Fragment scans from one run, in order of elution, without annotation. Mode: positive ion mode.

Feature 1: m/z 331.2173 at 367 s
#1 107.0595 = 7%
#2 119.0609 = 8%
#3 131.0620 = 8%
#4 133.0780 = 9%
#5 143.0634 = 11%
#6 145.0792 = 25%
#7 147.0949 = 15%
#8 157.0803 = 11%
#9 159.0960 = 44%
#10 160.0997 = 6%
#11 169.0811 = 7%
#12 171.0973 = 8%
#13 183.0978 = 13%
#14 185.1140 = 6%
#15 187.1299 = 7%
#16 197.1148 = 28%
#17 199.1304 = 14%
#18 211.1313 = 9%
#19 253.1813 = 63%
#20 254.1851 = 12%
#21 271.1930 = 100%
#22 272.1966 = 18%

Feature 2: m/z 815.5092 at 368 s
#1 353.2014 = 1%
#2 416.2303 = 1%
#3 485.2844 = 14%
#4 486.2875 = 5%
#5 487.2862 = 1%
#6 813.4944 = 1%
#7 815.5101 = 100%

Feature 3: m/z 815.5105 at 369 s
#1 175.0564 = 1%
#2 353.2003 = 3%
#3 354.2050 = 1%
#4 416.2327 = 1%
#5 467.2702 = 1%
#6 485.2839 = 21%
#7 486.2880 = 7%
#8 487.2921 = 1%
#9 813.4979 = 2%
#10 815.5107 = 100%

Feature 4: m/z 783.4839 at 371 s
#1 319.2156 = 1%
#2 339.1849 = 3%
#3 340.1878 = 1%
#4 397.1928 = 1%
#5 465.2573 = 2%
#6 466.2593 = 1%
#7 467.2729 = 28%
#8 468.2780 = 8%
#9 469.2783 = 2%
#10 713.4040 = 2%
#11 714.4045 = 1%
#12 765.4774 = 1%
#13 781.4709 = 3%
#14 783.4846 = 100%

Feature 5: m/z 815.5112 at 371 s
#1 175.0560 = 1%
#2 353.2009 = 10%
#3 354.2047 = 2%
#4 389.1714 = 1%
#5 416.2326 = 1%
#6 483.1623 = 1%
#7 485.2846 = 30%
#8 486.2887 = 11%
#9 487.2895 = 2%
#10 813.4966 = 2%
#11 815.5109 = 100%

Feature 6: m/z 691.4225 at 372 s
#1 107.0590 = 21%
#2 109.0759 = 25%
#3 121.0767 = 33%
#4 133.0782 = 18%
#5 135.0933 = 35%
#6 147.0957 = 17%
#7 149.0748 = 23%
#8 173.0764 = 17%
#9 177.1445 = 22%
#10 365.1807 = 34%
#11 372.1865 = 19%
#12 530.2946 = 21%
#13 549.3724 = 29%
#14 551.3885 = 17%
#15 567.3824 = 60%
#16 568.3829 = 26%
#17 569.3973 = 38%
#18 577.3665 = 18%
#19 595.3776 = 54%
#20 596.3799 = 24%
#21 613.3880 = 100%
#22 614.3906 = 39%

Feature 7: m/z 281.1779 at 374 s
#1 142.0560 = 39%
#2 145.0788 = 28%
#3 155.0663 = 55%
#4 168.0738 = 40%
#5 169.0808 = 73%
#6 179.0648 = 24%
#7 181.0820 = 44%
#8 183.0977 = 100%
#9 184.1075 = 25%
#10 195.0996 = 57%
#11 196.1062 = 24%
#12 197.1158 = 31%
#13 206.0946 = 35%
#14 207.1010 = 38%
#15 208.1077 = 29%
#16 211.1329 = 51%
#17 221.1165 = 63%
#18 222.1234 = 24%
#19 235.1325 = 26%
#20 239.1317 = 24%
#21 263.1650 = 51%
#22 281.1777 = 64%

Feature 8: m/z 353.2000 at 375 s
#1 105.0434 = 1%
#2 109.0378 = 1%
#3 119.0608 = 2%
#4 123.0575 = 1%
#5 124.0566 = 1%
#6 131.0648 = 1%
#7 147.0948 = 1%
#8 157.0806 = 1%
#9 159.0945 = 1%
#10 165.0714 = 1%
#11 171.0955 = 1%
#12 179.1217 = 1%
#13 180.1255 = 1%
#14 194.0782 = 2%
#15 197.1140 = 1%
#16 203.0841 = 2%
#17 205.0851 = 1%
#18 210.0741 = 1%
#19 295.2038 = 1%
#20 337.1408 = 1%
#21 338.1438 = 1%
#22 353.1996 = 100%

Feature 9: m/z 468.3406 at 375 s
#1 75.0135 = 1%
#2 84.0517 = 2%
#3 98.9571 = 6%
#4 142.0046 = 3%
#5 154.9900 = 7%
#6 173.0014 = 2%
#7 294.3045 = 100%
#8 295.3068 = 22%
#9 296.3118 = 2%
#10 312.3157 = 25%
#11 313.3192 = 6%
#12 327.3148 = 1%
#13 392.2861 = 6%
#14 393.2900 = 2%
#15 425.2957 = 1%
#16 448.3135 = 6%
#17 449.3161 = 2%
#18 466.3245 = 9%

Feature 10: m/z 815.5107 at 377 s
#1 349.2658 = 4%
#2 350.2692 = 1%
#3 353.2004 = 7%
#4 354.2032 = 1%
#5 416.2333 = 1%
#6 445.2621 = 1%
#7 466.3263 = 1%
#8 467.2729 = 1%
#9 483.2685 = 1%
#10 485.2843 = 83%
#11 486.2875 = 27%
#12 487.2920 = 4%
#13 488.3011 = 1%
#14 813.4960 = 6%
#15 815.5106 = 100%

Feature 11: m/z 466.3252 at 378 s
#1 84.0516 = 2%
#2 98.9570 = 2%
#3 142.0044 = 1%
#4 154.9893 = 6%
#5 294.3044 = 100%
#6 295.3080 = 24%
#7 296.3103 = 2%
#8 312.3162 = 23%
#9 313.3198 = 6%
#10 392.2854 = 5%
#11 393.2880 = 1%
#12 448.3137 = 5%
#13 449.3196 = 2%
#14 466.3252 = 6%

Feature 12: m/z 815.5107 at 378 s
#1 175.0551 = 1%
#2 294.3034 = 1%
#3 349.2653 = 3%
#4 350.2695 = 1%
#5 353.2004 = 7%
#6 354.2024 = 2%
#7 416.2294 = 1%
#8 445.2620 = 2%
#9 449.2297 = 1%
#10 465.2593 = 1%
#11 466.2650 = 1%
#12 466.3244 = 1%
#13 467.2701 = 1%
#14 468.2787 = 1%
#15 483.2684 = 5%
#16 484.2732 = 2%
#17 485.2839 = 76%
#18 486.2875 = 23%
#19 487.2899 = 5%
#20 488.3043 = 2%
#21 813.4963 = 13%
#22 815.5107 = 100%

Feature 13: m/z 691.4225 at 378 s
#1 104.0810 = 17%
#2 109.0725 = 15%
#3 121.0772 = 19%
#4 163.0914 = 17%
#5 353.2010 = 57%
#6 354.2031 = 33%
#7 355.1869 = 17%
#8 357.2321 = 19%
#9 371.2106 = 14%
#10 372.2151 = 27%
#11 373.1927 = 16%
#12 549.3676 = 15%
#13 551.3818 = 14%
#14 567.3828 = 44%
#15 568.3857 = 13%
#16 595.3809 = 19%
#17 596.3797 = 15%
#18 613.3903 = 40%
#19 614.3923 = 23%
#20 673.4055 = 16%
#21 688.4288 = 100%
#22 689.4221 = 47%

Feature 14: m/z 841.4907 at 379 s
#1 104.0814 = 3%
#2 337.1667 = 5%
#3 339.1827 = 3%
#4 467.2740 = 9%
#5 468.2798 = 3%
#6 473.3002 = 2%
#7 485.2850 = 19%
#8 486.2864 = 6%
#9 510.2914 = 5%
#10 510.3896 = 3%
#11 525.2811 = 9%
#12 527.2965 = 58%
#13 528.3009 = 26%
#14 529.3044 = 8%
#15 532.3721 = 3%
#16 781.4682 = 2%
#17 783.4827 = 7%
#18 784.4874 = 4%
#19 825.4944 = 8%
#20 826.5038 = 4%
#21 839.4790 = 3%
#22 841.4907 = 100%

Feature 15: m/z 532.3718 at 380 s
#1 86.0675 = 4%
#2 104.0803 = 21%
#3 105.0833 = 1%
#4 146.9600 = 6%
#5 184.0544 = 1%
#6 429.2677 = 2%
#7 473.2964 = 100%
#8 474.3005 = 26%
#9 475.3017 = 4%
#10 532.3719 = 14%

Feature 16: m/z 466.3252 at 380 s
#1 84.0508 = 2%
#2 97.0740 = 1%
#3 98.9557 = 2%
#4 154.9886 = 6%
#5 294.3044 = 100%
#6 295.3076 = 25%
#7 296.3091 = 2%
#8 312.3165 = 23%
#9 313.3174 = 6%
#10 315.1529 = 1%
#11 392.2877 = 5%
#12 393.2888 = 2%
#13 448.3117 = 4%
#14 449.3135 = 2%
#15 466.3226 = 8%

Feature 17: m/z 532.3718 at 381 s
#1 86.0678 = 4%
#2 104.0805 = 21%
#3 146.9600 = 7%
#4 429.2681 = 2%
#5 471.2805 = 2%
#6 473.2963 = 100%
#7 474.2997 = 27%
#8 475.3026 = 5%
#9 532.3710 = 14%

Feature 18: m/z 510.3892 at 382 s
#1 86.0676 = 13%
#2 98.9567 = 2%
#3 104.0805 = 100%
#4 105.0841 = 7%
#5 124.9757 = 20%
#6 166.0426 = 4%
#7 181.0069 = 2%
#8 184.0547 = 76%
#9 185.0581 = 5%
#10 186.0608 = 1%
#11 447.2465 = 1%
#12 492.3779 = 1%
#13 507.2686 = 5%
#14 508.2715 = 2%
#15 508.3735 = 2%
#16 510.3888 = 58%

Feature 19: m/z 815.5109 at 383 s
#1 353.2008 = 4%
#2 354.2041 = 1%
#3 416.2325 = 1%
#4 485.2844 = 24%
#5 486.2878 = 7%
#6 487.2917 = 1%
#7 813.4965 = 1%
#8 815.5110 = 100%

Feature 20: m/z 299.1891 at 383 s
#1 105.0440 = 88%
#2 119.0613 = 95%
#3 131.0617 = 60%
#4 133.0782 = 78%
#5 143.0625 = 91%
#6 145.0795 = 90%
#7 155.0647 = 100%
#8 157.0807 = 98%
#9 159.0607 = 61%
#10 159.0958 = 71%
#11 169.0811 = 99%
#12 171.0970 = 79%
#13 173.0779 = 84%
#14 183.0974 = 80%
#15 187.0946 = 70%
#16 199.1309 = 60%
#17 211.1299 = 56%
#18 215.1260 = 60%
#19 227.1246 = 53%
#20 253.1814 = 71%
#21 281.1802 = 57%
#22 299.1882 = 90%

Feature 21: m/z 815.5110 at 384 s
#1 353.2007 = 5%
#2 354.2039 = 1%
#3 485.2843 = 33%
#4 486.2880 = 11%
#5 487.2904 = 2%
#6 813.4929 = 1%
#7 815.5104 = 100%

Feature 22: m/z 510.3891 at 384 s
#1 86.0677 = 10%
#2 98.9569 = 1%
#3 102.0636 = 2%
#4 104.0803 = 100%
#5 105.0845 = 6%
#6 124.9754 = 21%
#7 166.0433 = 4%
#8 181.0075 = 2%
#9 184.0546 = 78%
#10 185.0582 = 5%
#11 186.0590 = 1%
#12 240.0862 = 1%
#13 492.3767 = 2%
#14 507.2670 = 1%
#15 508.3724 = 3%
#16 510.3886 = 69%

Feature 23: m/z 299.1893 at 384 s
#1 93.0415 = 56%
#2 119.0601 = 60%
#3 131.0617 = 70%
#4 133.0779 = 63%
#5 143.0631 = 61%
#6 145.0797 = 95%
#7 155.0639 = 96%
#8 157.0801 = 100%
#9 159.0972 = 96%
#10 161.0760 = 53%
#11 169.0815 = 88%
#12 171.0978 = 78%
#13 173.0750 = 54%
#14 183.0981 = 99%
#15 185.1145 = 64%
#16 197.1146 = 76%
#17 201.1098 = 51%
#18 215.1268 = 52%
#19 227.1261 = 50%
#20 253.1825 = 67%
#21 281.1762 = 63%
#22 299.1877 = 73%

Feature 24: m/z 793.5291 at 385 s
#1 133.0767 = 10%
#2 135.0925 = 10%
#3 153.1056 = 13%
#4 175.0563 = 64%
#5 176.0591 = 9%
#6 177.0722 = 10%
#7 184.0546 = 100%
#8 189.0713 = 10%
#9 215.0907 = 16%
#10 227.0909 = 11%
#11 229.1077 = 9%
#12 255.1246 = 9%
#13 259.1556 = 18%
#14 309.1753 = 9%
#15 415.2249 = 12%
#16 433.2317 = 29%
#17 434.2371 = 9%
#18 449.3034 = 17%
#19 465.2623 = 23%
#20 689.4576 = 12%
#21 707.4647 = 15%
#22 739.4915 = 11%

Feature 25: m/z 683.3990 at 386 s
#1 339.1838 = 3%
#2 353.2003 = 100%
#3 354.2038 = 24%
#4 355.2086 = 4%
#5 367.1804 = 6%
#6 368.1833 = 2%
#7 665.3805 = 1%
#8 683.3933 = 90%

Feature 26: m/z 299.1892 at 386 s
#1 93.0419 = 48%
#2 105.0431 = 61%
#3 119.0610 = 65%
#4 121.0756 = 48%
#5 131.0615 = 47%
#6 133.0780 = 70%
#7 143.0636 = 83%
#8 145.0800 = 78%
#9 157.0796 = 88%
#10 159.0599 = 58%
#11 159.0964 = 100%
#12 161.0746 = 59%
#13 168.0731 = 52%
#14 169.0821 = 69%
#15 173.0766 = 54%
#16 183.0981 = 85%
#17 197.1140 = 45%
#18 199.1321 = 45%
#19 211.1312 = 50%
#20 215.1271 = 48%
#21 281.1777 = 50%
#22 299.1894 = 88%

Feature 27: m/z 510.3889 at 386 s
#1 86.0679 = 10%
#2 104.0806 = 100%
#3 105.0833 = 4%
#4 109.0750 = 1%
#5 124.9758 = 21%
#6 166.0420 = 3%
#7 181.0066 = 3%
#8 184.0547 = 81%
#9 185.0573 = 6%
#10 240.0849 = 3%
#11 330.1708 = 1%
#12 351.1801 = 2%
#13 351.6857 = 1%
#14 360.1809 = 1%
#15 492.3759 = 2%
#16 507.2751 = 2%
#17 508.3721 = 8%
#18 510.3886 = 68%

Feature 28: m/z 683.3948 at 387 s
#1 339.1844 = 7%
#2 340.1863 = 2%
#3 353.2000 = 19%
#4 354.2041 = 4%
#5 355.2151 = 2%
#6 367.1806 = 25%
#7 368.1835 = 5%
#8 369.1903 = 1%
#9 639.4038 = 1%
#10 640.4066 = 1%
#11 655.3964 = 1%
#12 665.3804 = 1%
#13 683.3931 = 100%

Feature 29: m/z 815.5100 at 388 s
#1 133.0782 = 1%
#2 137.0371 = 1%
#3 175.0568 = 2%
#4 184.0529 = 1%
#5 353.1993 = 6%
#6 354.1992 = 1%
#7 416.2465 = 1%
#8 433.2301 = 1%
#9 467.2733 = 5%
#10 468.2728 = 2%
#11 483.2694 = 3%
#12 484.2711 = 2%
#13 485.2839 = 69%
#14 486.2874 = 27%
#15 487.2907 = 6%
#16 488.3022 = 1%
#17 683.3967 = 1%
#18 797.5047 = 4%
#19 798.5047 = 2%
#20 799.5035 = 1%
#21 813.5013 = 8%
#22 815.5099 = 100%

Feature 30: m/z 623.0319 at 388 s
#1 289.9333 = 5%
#2 331.9449 = 8%
#3 351.9509 = 7%
#4 393.9640 = 17%
#5 395.9597 = 4%
#6 413.9698 = 12%
#7 415.9663 = 11%
#8 455.9819 = 14%
#9 457.9797 = 5%
#10 475.9904 = 17%
#11 477.9858 = 34%
#12 540.0045 = 83%
#13 541.0063 = 9%
#14 558.0154 = 26%
#15 623.0320 = 100%

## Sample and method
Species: Sarcophyton glaucum
MS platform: maXis
Latitude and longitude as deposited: 7.70 N, 134.56 E
Material: soft coral crude extract
Strain: S. glaucum clade F
Extract: dichloromethane-methanol (1:1)
Method: C18 reverse phase, ESI positive, maXis
Data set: Sarcophyton coral samples from Palau
